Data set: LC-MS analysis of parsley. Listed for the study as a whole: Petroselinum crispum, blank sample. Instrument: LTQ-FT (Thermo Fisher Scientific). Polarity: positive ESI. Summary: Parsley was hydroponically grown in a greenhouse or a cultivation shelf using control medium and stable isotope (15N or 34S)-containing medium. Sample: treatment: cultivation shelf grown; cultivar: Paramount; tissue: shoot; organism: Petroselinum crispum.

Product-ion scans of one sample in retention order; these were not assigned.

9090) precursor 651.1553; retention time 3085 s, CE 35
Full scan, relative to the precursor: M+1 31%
Ion m/z   Rel. Int.
-------------------
271.1024  99
272.0617  100
273.1336  13
434.1523  7
476.1432  6
519.3712  32
520.1886  94
521.1312  20
566.2064  11
634.2846  4

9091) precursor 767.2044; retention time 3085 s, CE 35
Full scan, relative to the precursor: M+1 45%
Ion m/z   Rel. Int.
-------------------
258.1392  7
301.1840  82
463.1497  11
505.2478  5
519.2374  7
549.2216  100
681.2341  8

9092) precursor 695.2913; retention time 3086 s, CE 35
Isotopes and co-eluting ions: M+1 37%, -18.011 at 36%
Ion m/z   Rel. Int.
-------------------
271.1590  7
272.0041  6
273.1507  8
286.2902  5
315.0655  8
519.4003  7
652.4232  6
659.1302  5
662.7281  7
663.5134  7
676.3000  43
677.3923  100

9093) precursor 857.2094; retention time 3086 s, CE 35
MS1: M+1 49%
Ion m/z   Rel. Int.
-------------------
271.1218  74
272.1720  6
321.1677  5
433.1273  8
519.1552  100
520.1875  23
609.2554  5
651.1708  7
703.1865  4
839.2296  5

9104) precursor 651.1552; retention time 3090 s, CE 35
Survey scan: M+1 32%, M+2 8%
Ion m/z   Rel. Int.
-------------------
271.0493  100
433.1042  5
519.1694  54
565.2755  5

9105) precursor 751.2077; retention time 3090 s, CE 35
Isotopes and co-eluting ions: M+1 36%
Ion m/z   Rel. Int.
-------------------
271.0839  58
433.1964  8
503.2289  5
519.1559  100

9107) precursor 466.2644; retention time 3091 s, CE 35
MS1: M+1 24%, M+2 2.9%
Ion m/z   Rel. Int.
-------------------
137.0931  11
175.0045  6
223.0241  9
240.8828  12
251.1349  7
257.9386  18
258.9554  63
269.1668  8
276.9795  6
295.0848  100
312.6695  6
317.0818  13
330.1064  17
421.2924  17
422.3817  6
447.1335  11
448.2674  18

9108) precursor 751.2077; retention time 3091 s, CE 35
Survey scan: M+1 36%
Ion m/z   Rel. Int.
-------------------
271.1181  67
272.1826  14
433.0850  8
503.2563  6
519.1640  100
520.1669  40

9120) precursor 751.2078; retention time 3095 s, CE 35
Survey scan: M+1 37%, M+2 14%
Ion m/z   Rel. Int.
-------------------
271.0941  64
433.1810  8
503.3370  5
519.1279  100

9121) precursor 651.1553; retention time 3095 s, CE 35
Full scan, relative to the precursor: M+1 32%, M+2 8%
Ion m/z   Rel. Int.
-------------------
271.0577  100
433.1599  5
519.1369  58
565.2506  4

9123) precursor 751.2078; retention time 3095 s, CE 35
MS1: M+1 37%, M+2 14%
Ion m/z   Rel. Int.
-------------------
271.0681  60
272.1271  10
433.1074  7
503.2344  5
519.1345  100
520.1431  29

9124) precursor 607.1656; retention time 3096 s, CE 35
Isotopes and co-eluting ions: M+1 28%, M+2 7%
Ion m/z   Rel. Int.
-------------------
271.0716  100
475.1744  71

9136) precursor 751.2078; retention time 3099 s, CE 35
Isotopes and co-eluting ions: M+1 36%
Ion m/z   Rel. Int.
-------------------
271.0548  63
433.0923  7
503.1929  4
519.1591  100

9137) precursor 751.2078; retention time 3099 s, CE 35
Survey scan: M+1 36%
Ion m/z   Rel. Int.
-------------------
271.0677  60
272.0635  10
433.1125  6
503.2545  4
519.1814  100
520.1821  21

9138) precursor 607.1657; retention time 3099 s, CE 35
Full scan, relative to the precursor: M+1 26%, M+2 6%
Ion m/z   Rel. Int.
-------------------
271.0635  100
475.2621  72

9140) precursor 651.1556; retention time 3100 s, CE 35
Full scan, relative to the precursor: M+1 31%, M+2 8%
Ion m/z   Rel. Int.
-------------------
271.0798  100
433.1498  6
519.1566  57
565.1498  5

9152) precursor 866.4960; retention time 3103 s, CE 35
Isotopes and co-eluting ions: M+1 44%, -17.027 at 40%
Ion m/z   Rel. Int.
-------------------
307.3759  28
329.1827  27
534.4727  48
539.4338  100
553.4734  37
572.1448  33
597.4416  14
600.0942  65
629.8317  48
679.4443  42
703.8762  25
719.4223  12
731.7202  28
763.6629  11
833.9680  50
849.1399  76

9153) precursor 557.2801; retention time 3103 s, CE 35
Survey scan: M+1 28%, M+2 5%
Ion m/z   Rel. Int.
-------------------
244.9912  69
246.0987  22
273.1608  14
301.1797  9
312.0688  11
313.2812  77
323.1880  14
335.1997  17
392.2026  80
399.4135  15
403.2646  10
410.2682  100
413.2528  36
419.8647  11
470.3383  10
511.2537  42
513.8011  20
520.4258  10
521.7265  10
529.5127  34
539.3611  56
542.4774  29

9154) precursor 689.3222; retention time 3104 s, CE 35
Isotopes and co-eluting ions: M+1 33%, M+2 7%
Ion m/z   Rel. Int.
-------------------
270.8499  26
335.9863  40
391.0995  27
420.1722  35
469.2993  43
528.9784  21
536.1277  79
555.0479  23
566.4141  22
598.4378  21
641.5950  69
657.4465  100
665.0148  44
671.4726  32

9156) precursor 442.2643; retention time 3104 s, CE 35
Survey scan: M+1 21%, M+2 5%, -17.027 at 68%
Ion m/z   Rel. Int.
-------------------
132.9960  6
149.9869  4
162.9055  7
240.9538  5
258.0700  6
258.8425  32
262.0371  4
262.8676  20
292.9907  46
294.9150  100
423.3736  8

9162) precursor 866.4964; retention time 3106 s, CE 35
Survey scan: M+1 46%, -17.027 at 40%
Ion m/z   Rel. Int.
-------------------
258.8810  35
270.9586  21
486.4972  50
519.5120  100
530.1174  28
618.4794  36
675.4220  49
694.3957  57
704.2145  27
719.6712  26
737.3834  18
745.4961  17
807.5264  13
822.4932  17
823.5195  30
847.4832  9
848.6805  41

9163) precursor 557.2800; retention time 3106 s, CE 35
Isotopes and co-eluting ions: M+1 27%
Ion m/z   Rel. Int.
-------------------
217.0082  9
245.1733  100
312.8016  23
333.3416  23
354.2178  14
355.3571  18
364.4487  15
392.2720  56
395.2022  24
410.3697  48
418.2010  15
468.3917  13
485.3314  16
491.1707  10
499.3528  10
512.0760  10
513.4302  24
524.3840  21
527.3453  39
529.3110  24
538.3484  17
539.3340  87

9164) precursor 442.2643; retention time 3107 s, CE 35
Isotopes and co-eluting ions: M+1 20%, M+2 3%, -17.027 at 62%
Ion m/z   Rel. Int.
-------------------
132.9863  6
144.9379  6
150.0422  4
163.0168  8
240.9535  8
258.9887  32
262.1723  10
262.8704  26
276.9459  7
292.8372  73
295.1116  100
423.1928  5
423.8642  5

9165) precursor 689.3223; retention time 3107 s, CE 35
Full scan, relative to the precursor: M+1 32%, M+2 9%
Ion m/z   Rel. Int.
-------------------
265.0420  34
315.1675  19
339.0163  16
384.3034  33
420.3842  14
500.9059  45
509.3142  33
524.3261  72
536.4055  66
537.1234  32
554.6025  42
561.1254  54
611.5750  15
616.5323  39
623.7312  14
635.5743  29
646.3509  46
657.1269  42
658.4211  100
661.4823  54
662.5715  26
672.8773  92

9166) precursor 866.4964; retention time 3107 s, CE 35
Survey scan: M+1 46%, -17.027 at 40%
Ion m/z   Rel. Int.
-------------------
315.2684  29
439.3774  25
475.3122  28
509.1024  31
519.0292  14
619.0265  14
621.3589  25
637.5763  15
673.4904  44
674.8184  34
675.6307  27
732.5448  15
733.7878  11
735.1055  13
744.1953  19
792.7174  25
803.6074  17
805.3458  12
823.6763  28
831.2671  28
849.5906  100
853.4600  20

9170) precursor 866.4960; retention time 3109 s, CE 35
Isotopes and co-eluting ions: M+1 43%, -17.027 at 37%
Ion m/z   Rel. Int.
-------------------
331.3406  16
338.3438  9
359.8695  11
374.0529  44
385.2061  16
386.3591  14
456.4068  12
539.4302  31
600.2766  48
686.3447  31
692.7842  30
704.2322  28
750.5779  18
780.4451  16
803.4885  12
805.3809  12
806.4318  18
821.7242  45
848.3019  100

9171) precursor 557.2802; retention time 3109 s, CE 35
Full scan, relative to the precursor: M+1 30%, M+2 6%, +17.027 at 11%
Ion m/z   Rel. Int.
-------------------
212.0695  10
217.0158  20
226.0858  11
244.9784  33
274.9519  11
297.1316  26
301.3052  9
313.1435  30
365.3910  25
388.1725  22
392.2297  100
394.2607  9
396.6577  14
410.3397  22
415.3119  12
424.1044  11
513.3417  32
529.0512  14
538.0295  24
539.2300  21
540.3369  22
541.4450  20

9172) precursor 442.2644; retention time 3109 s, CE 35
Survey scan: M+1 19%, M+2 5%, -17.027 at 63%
Ion m/z   Rel. Int.
-------------------
133.0138  6
145.0242  6
150.0194  5
162.8631  8
241.0022  8
257.9922  8
258.8191  33
262.7271  23
277.0086  4
292.3652  14
292.9676  54
294.9755  100
309.9952  5
423.9915  30
424.7234  62

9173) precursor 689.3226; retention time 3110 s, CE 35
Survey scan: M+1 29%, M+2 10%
Ion m/z   Rel. Int.
-------------------
241.0952  25
270.9257  21
288.0745  14
349.3290  20
357.4429  40
423.1900  13
483.2727  16
489.5460  16
495.5294  16
561.4883  13
567.3993  41
570.3547  40
584.5376  16
592.9454  29
601.1500  22
603.3931  17
605.2619  67
616.4386  61
627.4036  21
657.4195  71
661.3972  100
674.3110  46

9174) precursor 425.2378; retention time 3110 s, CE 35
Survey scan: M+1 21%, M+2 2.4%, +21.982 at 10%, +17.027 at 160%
Ion m/z   Rel. Int.
-------------------
145.0058  5
230.8841  27
242.8278  5
248.8619  18
260.9807  6
303.0184  15
320.9061  6
370.9207  5
388.4085  7
389.1754  34
406.4116  21
407.0206  100

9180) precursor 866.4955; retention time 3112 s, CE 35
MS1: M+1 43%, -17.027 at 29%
Ion m/z   Rel. Int.
-------------------
301.3136  15
335.9301  19
349.1949  12
381.2293  11
542.1555  23
549.3150  11
564.0791  10
583.3309  17
608.9796  11
626.5179  14
643.5114  9
672.6137  13
691.2717  54
705.2719  12
729.7741  13
745.4102  10
778.2394  19
781.2150  30
792.9442  25
806.4023  20
848.6500  100
849.4997  41

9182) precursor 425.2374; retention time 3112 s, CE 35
Ion m/z   Rel. Int.
-------------------
230.8914  21
248.8833  13
260.9062  4
302.9767  17
320.8998  5
388.3081  4
389.0042  31
406.9554  100

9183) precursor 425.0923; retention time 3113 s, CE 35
Ion m/z   Rel. Int.
-------------------
127.0441  7
230.9856  23
249.0635  11
260.7667  5
273.0998  4
303.0228  14
320.8836  6
388.4026  10
389.1840  32
406.3204  20
407.1339  100

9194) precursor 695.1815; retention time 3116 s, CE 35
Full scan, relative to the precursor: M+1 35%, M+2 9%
Ion m/z   Rel. Int.
-------------------
299.1262  8
315.1339  100
477.1571  6
519.1470  4
563.2055  40
609.2474  7

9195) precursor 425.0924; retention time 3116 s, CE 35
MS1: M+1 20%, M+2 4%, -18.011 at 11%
Ion m/z   Rel. Int.
-------------------
127.0120  4
231.0063  21
249.0173  18
260.9314  5
303.0243  12
370.8604  5
388.4370  11
389.1003  32
406.2257  22
407.0017  100

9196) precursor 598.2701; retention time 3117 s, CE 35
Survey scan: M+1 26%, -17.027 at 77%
Ion m/z   Rel. Int.
-------------------
230.8840  25
249.0216  21
303.0870  5
320.8187  5
388.9702  36
406.3102  12
406.9453  63
424.1918  20
424.8311  100
434.3015  5

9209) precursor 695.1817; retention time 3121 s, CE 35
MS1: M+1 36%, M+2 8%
Ion m/z   Rel. Int.
-------------------
299.1406  6
315.1418  100
477.1802  6
519.1192  5
563.2410  42
609.2175  7

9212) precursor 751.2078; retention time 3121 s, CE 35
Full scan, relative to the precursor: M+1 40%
Ion m/z   Rel. Int.
-------------------
271.1028  93
503.2852  12
519.1299  100

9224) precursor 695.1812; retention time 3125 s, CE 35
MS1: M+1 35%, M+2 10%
Ion m/z   Rel. Int.
-------------------
299.1290  8
315.1464  100
477.1532  5
519.1874  5
563.1486  38
609.2278  7

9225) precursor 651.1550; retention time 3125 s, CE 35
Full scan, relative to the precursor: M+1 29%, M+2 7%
Ion m/z   Rel. Int.
-------------------
271.0684  100
433.1754  5
519.1331  57
565.0898  6

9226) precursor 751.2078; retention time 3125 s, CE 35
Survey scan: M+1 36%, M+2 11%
Ion m/z   Rel. Int.
-------------------
271.1155  100
433.1271  4
503.2351  11
519.2455  99

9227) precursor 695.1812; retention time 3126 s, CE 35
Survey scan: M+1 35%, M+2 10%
Ion m/z   Rel. Int.
-------------------
299.1118  7
315.1241  100
316.1818  19
477.1465  4
563.1339  39
564.2243  13
609.1181  8

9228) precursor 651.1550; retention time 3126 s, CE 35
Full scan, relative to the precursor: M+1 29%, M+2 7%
Ion m/z   Rel. Int.
-------------------
271.0790  100
272.0590  14
433.1232  5
519.1363  65
520.2370  13
565.1594  7

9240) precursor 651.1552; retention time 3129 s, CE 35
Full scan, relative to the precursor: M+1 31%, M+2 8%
Ion m/z   Rel. Int.
-------------------
271.0616  100
433.1270  5
519.2311  60
565.2054  4

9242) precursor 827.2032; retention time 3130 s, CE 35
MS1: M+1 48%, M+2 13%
Ion m/z   Rel. Int.
-------------------
271.1386  58
291.1740  4
433.1039  8
519.1505  100
579.1198  6

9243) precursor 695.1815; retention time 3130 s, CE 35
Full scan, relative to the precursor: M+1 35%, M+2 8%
Ion m/z   Rel. Int.
-------------------
299.0652  6
315.1558  100
316.1230  17
477.0599  4
563.1853  40
564.1761  13
609.1453  7

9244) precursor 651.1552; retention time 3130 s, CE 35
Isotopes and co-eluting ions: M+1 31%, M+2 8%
Ion m/z   Rel. Int.
-------------------
271.0730  100
272.0472  14
433.1047  4
519.1317  61
520.1393  18
565.1360  6

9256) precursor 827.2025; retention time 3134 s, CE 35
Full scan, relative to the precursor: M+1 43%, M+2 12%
Ion m/z   Rel. Int.
-------------------
271.0904  63
291.1536  4
433.1661  7
519.1467  100
579.1342  4
651.1987  5

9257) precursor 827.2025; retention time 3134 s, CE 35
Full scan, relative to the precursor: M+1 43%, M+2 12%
Ion m/z   Rel. Int.
-------------------
271.1080  55
433.1767  7
519.1713  100
520.1606  8
579.1879  5

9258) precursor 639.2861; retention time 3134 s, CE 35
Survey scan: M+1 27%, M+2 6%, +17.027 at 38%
Ion m/z   Rel. Int.
-------------------
301.1870  100
302.1866  74
303.1084  41
372.3241  14
390.4529  13
457.2185  15
458.6989  10
475.0685  12
505.1486  35
506.1987  58
507.2936  44
514.4257  15
516.2478  14
544.5742  12
592.3445  14
594.3419  18
595.2220  10
602.1469  23
603.1485  12
607.4253  10
620.3260  56
621.2804  89

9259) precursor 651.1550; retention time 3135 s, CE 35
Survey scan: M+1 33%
Ion m/z   Rel. Int.
-------------------
271.0778  100
272.0621  17
433.1555  5
519.1360  65
520.2451  17
565.0861  4

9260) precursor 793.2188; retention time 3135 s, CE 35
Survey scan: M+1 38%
Ion m/z   Rel. Int.
-------------------
271.0747  93
433.1606  11
475.2579  4
519.1723  100
545.2806  9

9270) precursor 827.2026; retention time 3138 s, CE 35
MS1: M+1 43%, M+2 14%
Ion m/z   Rel. Int.
-------------------
271.0654  61
291.1125  4
433.1396  6
519.1620  100
579.1453  4

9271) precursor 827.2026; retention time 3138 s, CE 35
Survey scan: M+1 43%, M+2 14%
Ion m/z   Rel. Int.
-------------------
271.1138  53
433.0967  6
519.1262  100
520.1737  10
579.1973  5

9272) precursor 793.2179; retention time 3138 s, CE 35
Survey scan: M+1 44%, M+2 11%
Ion m/z   Rel. Int.
-------------------
271.1876  84
433.2101  10
519.1572  100
545.2831  7

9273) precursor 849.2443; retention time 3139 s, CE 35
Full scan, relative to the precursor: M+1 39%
Ion m/z   Rel. Int.
-------------------
271.1683  42
433.2328  6
519.1860  100
565.3566  10
583.2745  7
787.2161  21
813.0258  5
830.2805  9
831.2593  55

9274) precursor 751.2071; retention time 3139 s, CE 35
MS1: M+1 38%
Ion m/z   Rel. Int.
-------------------
233.0860  5
271.1216  100
272.1260  35
300.9975  6
433.0620  8
434.1785  4
475.0800  5
503.2133  8
504.3260  6
519.1551  99
520.1851  74
666.1894  4

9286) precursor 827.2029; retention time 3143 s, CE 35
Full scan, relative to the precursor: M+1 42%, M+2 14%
Ion m/z   Rel. Int.
-------------------
271.1019  52
291.2010  5
433.1545  6
519.1801  100
520.1442  7
579.2856  5

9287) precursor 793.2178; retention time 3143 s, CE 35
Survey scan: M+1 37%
Ion m/z   Rel. Int.
-------------------
271.0957  85
433.1823  10
519.1531  100
545.2022  6

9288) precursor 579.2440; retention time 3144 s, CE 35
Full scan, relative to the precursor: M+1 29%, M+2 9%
Ion m/z   Rel. Int.
-------------------
252.2011  12
310.1057  8
357.1437  73
441.2181  58
459.1491  35
477.1718  12
495.3123  5
543.1539  13
561.1857  100

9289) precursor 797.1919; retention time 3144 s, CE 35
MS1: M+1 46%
Ion m/z   Rel. Int.
-------------------
271.0835  58
433.1383  6
519.1574  100
549.1870  6

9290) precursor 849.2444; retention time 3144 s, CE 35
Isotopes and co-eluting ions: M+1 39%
Ion m/z   Rel. Int.
-------------------
271.0298  50
433.0983  6
519.1232  100
565.2254  10
787.2379  24
805.3088  7
813.3608  5
831.2059  47

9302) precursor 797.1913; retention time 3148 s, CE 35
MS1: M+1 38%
Ion m/z   Rel. Int.
-------------------
271.1086  52
433.1113  7
519.1431  100
549.2230  5
